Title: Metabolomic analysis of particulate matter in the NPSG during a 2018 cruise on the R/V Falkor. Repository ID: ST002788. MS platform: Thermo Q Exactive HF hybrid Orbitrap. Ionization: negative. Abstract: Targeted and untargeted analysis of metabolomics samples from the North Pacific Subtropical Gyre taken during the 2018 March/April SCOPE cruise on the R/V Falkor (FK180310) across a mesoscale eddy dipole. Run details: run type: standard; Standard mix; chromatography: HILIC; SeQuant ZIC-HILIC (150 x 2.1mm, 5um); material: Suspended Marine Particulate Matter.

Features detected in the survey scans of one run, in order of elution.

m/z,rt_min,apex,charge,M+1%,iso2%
110.035,6.13,3.8e5,-,-,-
124.051,6.13,3.8e5,-,-,-
138.066,6.13,3.7e5,-,-,-
108.019,6.13,3.2e5,-,-,-
99.019,6.13,3.2e5,-,-,-
149.046,6.13,2.4e5,-,-,-
125.035,6.13,2.3e5,-,-,-
198.078,6.13,2.1e5,-,-,-
114.019,6.13,2.1e5,-,-,-
96.056,6.13,2.0e5,-,-,-
146.071,6.13,2.0e5,-,-,-
134.071,6.13,2.0e5,-,-,-
137.035,6.13,1.9e5,-,-,-
108.056,6.13,1.6e5,-,-,-
172.062,6.13,1.5e5,-,-,-
97.040,6.13,1.4e5,-,-,-
150.030,6.13,1.2e5,-,-,-
285.135,6.13,1.2e5,-,-,-
96.008,6.13,1.2e5,-,-,-
200.094,6.13,1.1e5,-,-,-
61.017,6.15,4.1e5,-,-,-
75.008,6.15,1.6e5,-,-,-
158.007,6.15,1.2e5,-,-,-
96.976,6.15,1.1e5,-,-,-
97.065,6.16,2.4e5,-,-,-
257.103,6.16,1.8e5,-,-,-
315.146,6.18,1.7e5,-,-,-
227.302,6.18,1.6e5,-,-,-
141.001,6.18,1.2e5,-,-,-
238.949,6.18,9.8e4,-,-,-
293.125,6.18,7.9e4,-,-,-
80.964,6.19,5.0e5,-,-,-
60.869,6.19,4.4e5,-,-,-
300.980,6.19,3.7e5,-,-,-
229.144,6.19,1.4e5,-,-,-
117.091,6.22,1.1e5,-,-,-
331.140,6.22,9.6e4,-,-,-
329.161,6.22,8.8e4,-,-,-
115.075,6.24,3.1e5,-,-,-
61.027,6.24,2.7e5,-,-,-
165.019,6.24,2.3e5,-,-,-
100.039,6.24,1.2e5,-,-,-
60.947,6.25,2.2e5,-,-,-
157.015,6.25,1.4e5,-,-,-
61.036,6.27,2.3e5,-,-,-
241.108,6.27,1.6e5,-,-,-
166.050,6.27,9.8e4,-,-,-
61.017,6.28,6.4e5,-,-,-
60.967,6.28,6.1e5,-,-,-
199.097,6.28,1.4e5,-,-,-
123.901,6.28,9.2e4,-,-,-
135.970,6.30,3.0e5,-,-,-
61.011,6.30,1.6e5,-,-,-
117.055,6.30,1.1e5,-,-,-
114.935,6.31,5.8e5,-,-,-
287.114,6.31,1.1e5,-,-,-
261.135,6.31,1.0e5,-,-,-
108.056,6.33,1.7e5,-,-,-
116.071,6.34,1.9e5,-,-,-
187.061,6.34,1.5e5,-,-,-
217.072,6.34,1.0e5,-,-,-
96.976,6.34,9.8e4,-,-,-
198.956,6.34,8.9e4,-,-,-
68.013,6.36,6.3e5,-,-,-
92.024,6.36,5.9e5,-,-,-
60.869,6.36,5.9e5,-,-,-
65.997,6.36,5.3e5,-,-,-
130.040,6.36,5.2e5,-,-,-
171.067,6.36,4.5e5,-,-,-
131.035,6.36,3.5e5,-,-,-
186.078,6.36,2.8e5,-,-,-
235.119,6.36,2.6e5,-,-,-
99.019,6.36,2.0e5,-,-,-
108.019,6.36,1.8e5,-,-,-
93.008,6.36,1.5e5,-,-,-
96.008,6.36,1.5e5,-,-,-
319.140,6.36,1.1e5,-,-,-
202.073,6.36,9.5e4,-,-,-
146.072,6.37,1.8e5,-,-,-
92.049,6.37,1.1e5,-,-,-
277.166,6.37,1.1e5,-,-,-
256.947,6.37,9.1e4,-,-,-
261.098,6.37,9.1e4,-,-,-
229.108,6.39,1.3e5,-,-,-
331.177,6.39,1.2e5,-,-,-
129.055,6.40,3.7e5,-,-,-
90.009,6.40,1.5e5,-,-,-
80.916,6.40,1.2e5,-,-,-
111.044,6.40,1.1e5,-,-,-
249.098,6.40,1.1e5,-,-,-
178.072,6.42,1.8e5,-,-,-
261.135,6.42,1.3e5,-,-,-
101.023,6.42,1.2e5,-,-,-
243.087,6.42,1.2e5,-,-,-
121.040,6.45,1.7e5,-,-,-
363.166,6.45,1.2e5,-,-,-
345.156,6.45,8.9e4,-,-,-
80.011,6.46,7.4e5,-,-,-
180.958,6.46,6.5e5,-,-,-
373.188,6.46,8.5e4,-,-,-
92.024,6.48,7.5e5,-,-,-
82.040,6.48,7.0e5,-,-,-
105.045,6.48,6.6e5,-,-,-
136.051,6.48,4.8e5,-,-,-
107.043,6.48,4.7e5,-,-,-
81.045,6.48,4.5e5,-,-,-
157.051,6.48,4.5e5,-,-,-
147.067,6.48,4.1e5,-,-,-
163.062,6.48,3.7e5,-,-,-
66.009,6.48,3.7e5,-,-,-
175.062,6.48,2.9e5,-,-,-
125.035,6.48,1.9e5,-,-,-
119.024,6.48,1.5e5,-,-,-
165.077,6.48,1.5e5,-,-,-
133.040,6.48,1.5e5,-,-,-
96.008,6.48,1.2e5,-,-,-
84.044,6.48,1.2e5,-,-,-
164.082,6.48,1.2e5,-,-,-
197.082,6.48,1.0e5,-,-,-
239.106,6.48,8.1e4,-,-,-
60.974,6.49,1.4e5,-,-,-
257.140,6.49,1.2e5,-,-,-
293.125,6.49,1.1e5,-,-,-
219.087,6.51,4.3e5,-,-,-
349.187,6.51,9.5e4,-,-,-
111.044,6.51,8.0e4,-,-,-
103.039,6.52,1.2e5,-,-,-
169.098,6.52,9.5e4,-,-,-
74.024,6.54,4.6e5,-,-,-
61.017,6.54,3.5e5,-,-,-
169.086,6.54,1.2e5,-,-,-
123.901,6.55,1.7e5,-,-,-
278.133,6.57,1.0e5,-,-,-
80.916,6.57,7.8e4,-,-,-
60.967,6.58,3.7e5,-,-,-
61.036,6.58,2.0e5,-,-,-
61.008,6.58,1.3e5,-,-,-
119.034,6.58,1.0e5,-,-,-
131.090,6.60,1.8e5,-,-,-
227.201,6.61,1.5e5,-,-,-
113.060,6.61,1.3e5,-,-,-
257.140,6.61,8.7e4,-,-,-
134.960,6.63,1.2e5,-,-,-
60.869,6.64,5.8e5,-,-,-
96.976,6.67,1.3e5,-,-,-
103.039,6.67,1.1e5,-,-,-
191.093,6.67,7.8e4,-,-,-
105.045,6.69,4.8e5,-,-,-
146.072,6.69,1.7e5,-,-,-
144.056,6.69,1.4e5,-,-,-
301.166,6.70,1.0e5,-,-,-
192.972,6.72,1.2e5,-,-,-
61.036,6.73,2.5e5,-,-,-
239.140,6.73,9.4e4,-,-,-
61.009,6.75,1.4e5,-,-,-
305.125,6.75,1.1e5,-,-,-
198.956,6.75,1.1e5,-,-,-
61.017,6.76,5.4e5,-,-,-
180.957,6.76,3.4e5,-,-,-
245.103,6.76,3.0e5,-,-,-
60.978,6.76,1.4e5,-,-,-
257.140,6.76,1.3e5,-,-,-
114.019,6.79,1.7e5,-,-,-
299.150,6.79,7.9e4,-,-,-
60.869,6.81,4.4e5,-,-,-
560.877,6.82,1.9e5,-,-,-
198.078,6.82,1.5e5,-,-,-
185.154,6.82,1.3e5,-,-,-
213.088,6.82,1.1e5,-,-,-
138.019,6.82,8.6e4,-,-,-
84.008,6.86,1.7e5,-,-,-
183.067,6.86,9.1e4,-,-,-
148.043,6.87,6.1e5,-,-,-
148.051,6.87,6.0e5,-,-,-
123.055,6.87,5.8e5,-,-,-
105.045,6.87,5.7e5,-,-,-
171.067,6.87,5.6e5,-,-,-
81.045,6.87,5.6e5,-,-,-
136.051,6.87,5.4e5,-,-,-
131.035,6.87,5.3e5,-,-,-
163.062,6.87,5.2e5,-,-,-
150.066,6.87,5.1e5,-,-,-
111.055,6.87,4.8e5,-,-,-
66.009,6.87,4.5e5,-,-,-
159.066,6.87,4.3e5,-,-,-
186.078,6.87,4.2e5,-,-,-
118.040,6.87,4.2e5,-,-,-
107.024,6.87,4.1e5,-,-,-
138.066,6.87,4.1e5,-,-,-
133.051,6.87,4.1e5,-,-,-
124.051,6.87,4.0e5,-,-,-
175.062,6.87,3.4e5,-,-,-
108.019,6.87,3.3e5,-,-,-
110.035,6.87,3.2e5,-,-,-
95.024,6.87,3.0e5,-,-,-
99.019,6.87,2.6e5,-,-,-
97.040,6.87,2.5e5,-,-,-
96.056,6.87,2.4e5,-,-,-
149.046,6.87,2.3e5,-,-,-
173.082,6.87,2.3e5,-,-,-
147.067,6.87,2.3e5,-,-,-
98.024,6.87,2.1e5,-,-,-
108.056,6.87,1.9e5,-,-,-
137.035,6.87,1.9e5,-,-,-
100.039,6.87,1.7e5,-,-,-
134.071,6.87,1.6e5,-,-,-
191.093,6.87,1.5e5,-,-,-
116.024,6.87,1.4e5,-,-,-
194.989,6.87,1.3e5,-,-,-
190.073,6.87,1.2e5,-,-,-
275.150,6.89,1.3e5,-,-,-
206.034,6.89,1.0e5,-,-,-
134.960,6.90,1.1e5,-,-,-
157.086,6.90,9.0e4,-,-,-
168.015,6.92,2.1e5,-,-,-
61.004,6.92,2.1e5,-,-,-
80.011,6.92,1.1e5,-,-,-
227.299,6.93,2.3e5,-,-,-
60.974,6.93,1.5e5,-,-,-
227.129,6.95,9.4e4,-,-,-
103.998,6.95,8.6e4,-,-,-
75.008,6.96,2.1e5,-,-,-
136.039,6.96,1.7e5,-,-,-
61.009,6.96,1.5e5,-,-,-
141.001,6.98,8.3e4,-,-,-
60.967,6.99,5.4e5,-,-,-
66.009,6.99,2.9e5,-,-,-
96.056,6.99,1.2e5,-,-,-
108.019,6.99,1.2e5,-,-,-
145.051,7.01,7.3e5,-,-,-
105.045,7.01,5.3e5,-,-,-
92.024,7.01,4.9e5,-,-,-
131.035,7.01,4.7e5,-,-,-
118.040,7.01,4.6e5,-,-,-
134.035,7.01,4.5e5,-,-,-
157.051,7.01,4.4e5,-,-,-
120.056,7.01,4.3e5,-,-,-
82.040,7.01,4.0e5,-,-,-
121.051,7.01,3.9e5,-,-,-
150.066,7.01,3.7e5,-,-,-
136.051,7.01,3.5e5,-,-,-
107.024,7.01,3.2e5,-,-,-
186.078,7.01,3.1e5,-,-,-
133.051,7.01,2.8e5,-,-,-
122.035,7.01,2.5e5,-,-,-
144.056,7.01,2.2e5,-,-,-
175.061,7.01,2.2e5,-,-,-
147.067,7.01,2.2e5,-,-,-
138.066,7.01,2.2e5,-,-,-
189.077,7.01,2.2e5,-,-,-
172.062,7.01,1.9e5,-,-,-
93.008,7.01,1.7e5,-,-,-
202.073,7.01,1.7e5,-,-,-
121.040,7.01,1.7e5,-,-,-
146.071,7.01,1.6e5,-,-,-
152.046,7.01,1.5e5,-,-,-
183.067,7.01,1.2e5,-,-,-
108.056,7.01,1.1e5,-,-,-
97.040,7.01,1.0e5,-,-,-
130.040,7.02,4.3e5,-,-,-
90.009,7.02,2.0e5,-,-,-
95.024,7.02,1.8e5,-,-,-
146.035,7.02,1.3e5,-,-,-
213.089,7.02,1.0e5,-,-,-
315.145,7.04,8.1e4,-,-,-
72.992,7.05,1.1e5,-,-,-
103.039,7.05,1.0e5,-,-,-
61.027,7.07,2.7e5,-,-,-
180.957,7.07,1.3e5,-,-,-
60.967,7.08,3.9e5,-,-,-
61.004,7.08,1.6e5,-,-,-
219.124,7.08,9.7e4,-,-,-
130.086,7.08,9.2e4,-,-,-
190.073,7.10,1.4e5,-,-,-
238.949,7.10,7.8e4,-,-,-
155.071,7.11,1.2e5,-,-,-
305.125,7.11,1.0e5,-,-,-
157.015,7.11,9.5e4,-,-,-
92.024,7.13,4.4e5,-,-,-
61.009,7.13,1.5e5,-,-,-
145.051,7.14,5.3e5,-,-,-
60.957,7.14,1.7e5,-,-,-
146.024,7.14,1.1e5,-,-,-
273.098,7.16,1.5e5,-,-,-
134.960,7.16,1.5e5,-,-,-
206.952,7.16,1.2e5,-,-,-
113.060,7.17,8.0e4,-,-,-
60.974,7.19,1.8e5,-,-,-
347.172,7.19,1.1e5,-,-,-
157.086,7.22,1.1e5,-,-,-
184.937,7.22,9.0e4,-,-,-
136.076,7.22,8.6e4,-,-,-
335.172,7.23,1.0e5,-,-,-
123.901,7.28,1.2e5,-,-,-
275.150,7.31,9.0e4,-,-,-
110.035,7.34,1.5e5,-,-,-
141.001,7.34,1.3e5,-,-,-
173.045,7.36,3.3e5,-,-,-
60.947,7.36,2.1e5,-,-,-
201.113,7.37,1.7e5,-,-,-
226.054,7.37,1.1e5,-,-,-
264.109,7.37,1.1e5,-,-,-
65.013,7.39,5.7e5,-,-,-
60.869,7.39,5.2e5,-,-,-
82.029,7.39,4.8e5,-,-,-
64.000,7.39,1.4e5,-,-,-
137.035,7.39,1.3e5,-,-,-
315.146,7.39,9.2e4,-,-,-
100.039,7.39,9.2e4,-,-,-
114.935,7.40,4.3e5,-,-,-
108.019,7.40,1.3e5,-,-,-
61.027,7.42,3.0e5,-,-,-
89.023,7.42,1.2e5,-,-,-
119.034,7.42,1.0e5,-,-,-
560.876,7.43,2.5e5,-,-,-
198.956,7.45,1.3e5,-,-,-
105.045,7.48,7.0e5,-,-,-
130.040,7.48,6.9e5,-,-,-
118.040,7.48,6.6e5,-,-,-
131.035,7.48,6.5e5,-,-,-
120.056,7.48,6.2e5,-,-,-
121.051,7.48,5.6e5,-,-,-
171.067,7.48,5.2e5,-,-,-
157.051,7.48,5.2e5,-,-,-
148.051,7.48,4.3e5,-,-,-
134.035,7.48,4.2e5,-,-,-
133.051,7.48,4.1e5,-,-,-
90.009,7.48,3.5e5,-,-,-
147.067,7.48,2.7e5,-,-,-
186.078,7.48,2.5e5,-,-,-
162.067,7.48,2.5e5,-,-,-
160.051,7.48,2.2e5,-,-,-
144.056,7.48,2.1e5,-,-,-
146.071,7.48,2.1e5,-,-,-
187.061,7.48,2.0e5,-,-,-
198.078,7.48,1.9e5,-,-,-
93.008,7.48,1.6e5,-,-,-
149.046,7.48,1.5e5,-,-,-
113.060,7.48,1.3e5,-,-,-
109.941,7.48,9.5e4,-,-,-
137.035,7.49,1.0e5,-,-,-
60.869,7.51,4.9e5,-,-,-
210.078,7.51,1.3e5,-,-,-
225.089,7.51,1.0e5,-,-,-
117.055,7.51,8.6e4,-,-,-
134.981,7.54,4.8e5,-,-,-
61.010,7.54,1.6e5,-,-,-
256.236,7.54,1.5e5,-,-,-
102.055,7.55,2.8e5,-,-,-
97.040,7.55,1.2e5,-,-,-
125.035,7.55,1.0e5,-,-,-
134.071,7.55,8.9e4,-,-,-
315.145,7.57,8.8e4,-,-,-
96.976,7.58,1.0e5,-,-,-
136.076,7.58,9.1e4,-,-,-
60.967,7.60,5.2e5,-,-,-
141.000,7.60,1.3e5,-,-,-
61.002,7.61,3.0e5,-,-,-
103.998,7.61,1.1e5,-,-,-
99.019,7.61,8.1e4,-,-,-
229.108,7.63,1.1e5,-,-,-
80.916,7.63,9.9e4,-,-,-
61.998,7.64,1.8e5,-,-,-
134.960,7.64,1.6e5,-,-,-
60.978,7.64,1.5e5,-,-,-
227.298,7.66,1.9e5,-,-,-
61.004,7.66,1.7e5,-,-,-
185.154,7.66,1.3e5,-,-,-
198.956,7.69,1.1e5,-,-,-
61.027,7.70,2.7e5,-,-,-
257.103,7.70,1.2e5,-,-,-
145.051,7.72,5.2e5,-,-,-
124.051,7.72,2.0e5,-,-,-
101.023,7.72,1.5e5,-,-,-
245.103,7.72,1.4e5,-,-,-
136.051,7.73,3.8e5,-,-,-
92.024,7.73,3.7e5,-,-,-
61.017,7.73,3.1e5,-,-,-
111.055,7.73,2.4e5,-,-,-
146.072,7.73,1.3e5,-,-,-
157.086,7.73,9.5e4,-,-,-
109.941,7.73,9.1e4,-,-,-
158.008,7.75,8.0e4,-,-,-
256.947,7.76,1.7e5,-,-,-
146.024,7.76,1.2e5,-,-,-
103.039,7.76,1.1e5,-,-,-
235.119,7.76,8.6e4,-,-,-
293.176,7.78,1.5e5,-,-,-
60.869,7.79,6.3e5,-,-,-
60.974,7.79,1.6e5,-,-,-
92.049,7.79,9.7e4,-,-,-
61.001,7.81,7.2e5,-,-,-
249.098,7.81,9.3e4,-,-,-
336.328,7.82,9.3e4,-,-,-
107.024,7.84,2.1e5,-,-,-
149.046,7.84,1.3e5,-,-,-
155.071,7.84,8.8e4,-,-,-
128.034,7.84,8.2e4,-,-,-
100.039,7.87,1.0e5,-,-,-
191.093,7.87,7.9e4,-,-,-
